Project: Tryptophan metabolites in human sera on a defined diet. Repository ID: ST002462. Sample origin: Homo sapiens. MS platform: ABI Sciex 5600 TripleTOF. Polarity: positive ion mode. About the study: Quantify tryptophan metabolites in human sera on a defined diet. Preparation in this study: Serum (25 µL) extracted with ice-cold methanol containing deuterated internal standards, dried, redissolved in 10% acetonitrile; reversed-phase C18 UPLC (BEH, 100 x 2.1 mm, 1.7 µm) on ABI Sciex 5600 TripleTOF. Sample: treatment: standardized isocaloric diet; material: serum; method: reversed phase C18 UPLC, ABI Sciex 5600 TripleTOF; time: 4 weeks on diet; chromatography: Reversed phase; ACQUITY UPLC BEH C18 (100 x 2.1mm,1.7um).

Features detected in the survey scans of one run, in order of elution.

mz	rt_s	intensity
403.369	879	1.4e2
123.128	879	9.5e1
407.330	881	5.2e2
277.247	881	3.3e2
421.381	881	3.0e2
477.453	881	2.8e2
460.371	881	2.4e2
217.218	881	1.7e2
297.201	881	1.3e2
441.352	883	8.3e2
499.390	883	8.2e2
467.358	883	7.9e2
489.344	883	7.9e2
429.372	883	6.4e2
429.315	883	5.3e2
461.382	883	4.9e2
307.299	883	4.8e2
389.316	883	4.3e2
325.330	883	4.1e2
490.418	883	3.9e2
468.368	883	3.8e2
420.343	883	3.1e2
381.394	883	2.4e2
433.347	883	2.0e2
299.255	883	1.8e2
495.402	883	1.7e2
417.387	883	1.7e2
343.173	883	1.6e2
271.220	883	1.4e2
271.292	883	1.1e2
359.340	886	6.3e2
365.313	886	5.3e2
428.856	886	3.2e2
466.018	886	2.9e2
213.208	886	2.4e2
335.299	886	2.3e2
449.688	886	1.7e2
226.205	886	1.1e2
121.112	886	1.1e2
145.136	886	9.1e1
421.310	888	6.3e2
482.331	888	4.1e2
385.357	888	3.8e2
381.317	888	2.8e2
401.354	888	2.0e2
335.260	888	1.8e2
349.324	888	1.5e2
394.352	888	1.3e2
67.033	890	8.5e2
329.284	890	5.4e2
52.021	890	4.7e2
55.045	890	4.6e2
114.101	890	3.2e2
315.254	890	2.1e2
220.204	890	1.6e2
437.332	890	1.4e2
410.814	890	1.2e2
199.117	890	1.1e2
51.013	890	7.5e1
497.410	892	7.7e2
409.315	892	7.3e2
251.229	892	7.0e2
285.240	892	3.2e2
311.217	892	3.0e2
279.127	892	2.6e2
341.135	892	2.5e2
341.309	892	2.4e2
255.227	892	2.2e2
329.309	892	2.1e2
436.661	892	1.9e2
397.803	892	1.5e2
375.302	892	1.4e2
164.161	892	1.3e2
287.273	892	1.2e2
327.119	892	1.1e2
337.318	892	8.8e1
385.305	895	9.5e2
493.399	895	7.4e2
227.227	895	4.0e2
498.395	895	3.6e2
195.158	895	2.2e2
417.292	895	1.8e2
239.116	895	1.4e2
84.003	895	1.3e2
337.204	895	1.2e2
143.973	895	1.2e2
115.974	895	1.0e2
496.395	895	1.0e2
187.080	895	8.7e1
92.044	895	8.5e1
111.127	895	7.7e1
410.309	897	4.0e2
459.311	897	3.3e2
371.363	897	2.7e2
383.340	897	2.4e2
441.299	897	1.7e2
477.422	897	1.6e2
129.065	897	8.8e1
194.136	899	7.8e2
482.879	899	6.2e2
395.151	899	6.1e2
306.277	899	5.0e2
255.260	899	4.3e2
327.289	899	4.0e2
402.335	899	3.9e2
125.107	899	2.5e2
485.701	899	2.1e2
430.371	899	2.0e2
313.318	899	1.5e2
371.318	899	1.2e2
103.964	899	8.6e1
115.103	899	8.0e1
157.100	899	6.6e1
479.897	902	4.8e2
437.383	902	3.2e2
323.296	902	2.7e2
471.886	902	2.2e2
479.393	902	2.0e2
417.351	902	1.6e2
213.134	902	1.4e2
481.407	902	1.4e2
179.126	902	9.9e1
282.312	902	7.9e1
463.398	904	7.4e2
423.398	904	5.9e2
405.387	904	4.6e2
441.412	904	4.5e2
470.689	904	2.7e2
460.387	904	2.2e2
123.110	904	2.1e2
483.714	904	1.9e2
90.514	904	1.4e2
118.097	904	1.3e2
393.258	904	1.3e2
84.966	904	9.9e1
97.961	904	9.2e1
169.103	904	7.3e1
479.322	906	6.3e2
436.396	906	3.9e2
465.419	906	3.7e2
285.293	906	2.5e2
431.411	906	1.7e2
399.370	906	1.4e2
366.311	906	1.2e2
460.360	909	6.6e2
389.314	909	6.2e2
445.383	909	4.6e2
331.303	909	3.2e2
469.380	909	3.1e2
435.400	909	2.1e2
417.387	909	2.0e2
300.265	909	1.7e2
269.279	909	1.3e2
136.075	909	1.2e2
481.293	909	1.0e2
283.261	911	9.7e2
261.251	911	2.5e2
255.156	911	2.2e2
295.262	911	2.2e2
375.297	911	1.6e2
257.204	913	4.6e2
171.119	913	4.4e2
463.363	913	2.6e2
419.328	913	2.5e2
457.882	913	2.2e2
422.815	913	2.2e2
307.298	913	1.2e2
475.358	913	9.1e1
352.288	915	9.8e2
237.248	915	6.6e2
155.122	915	5.4e2
109.111	915	2.5e2
397.383	915	1.7e2
257.276	915	9.1e1
321.279	918	9.0e2
229.169	918	5.9e2
209.213	918	4.9e2
174.651	918	4.6e2
311.222	918	2.6e2
499.395	918	1.6e2
261.159	918	1.3e2
226.208	918	1.2e2
461.381	920	7.1e2
275.305	920	6.9e2
227.226	920	4.1e2
429.386	920	3.1e2
439.395	920	3.0e2
396.393	920	2.0e2
323.295	920	2.0e2
394.312	920	1.8e2
413.383	920	1.5e2
486.390	920	1.2e2
473.420	922	9.2e2
365.311	922	7.7e2
347.300	922	5.2e2
453.340	922	3.5e2
459.366	922	3.5e2
405.425	922	1.8e2
394.348	922	1.0e2
425.268	925	6.0e2
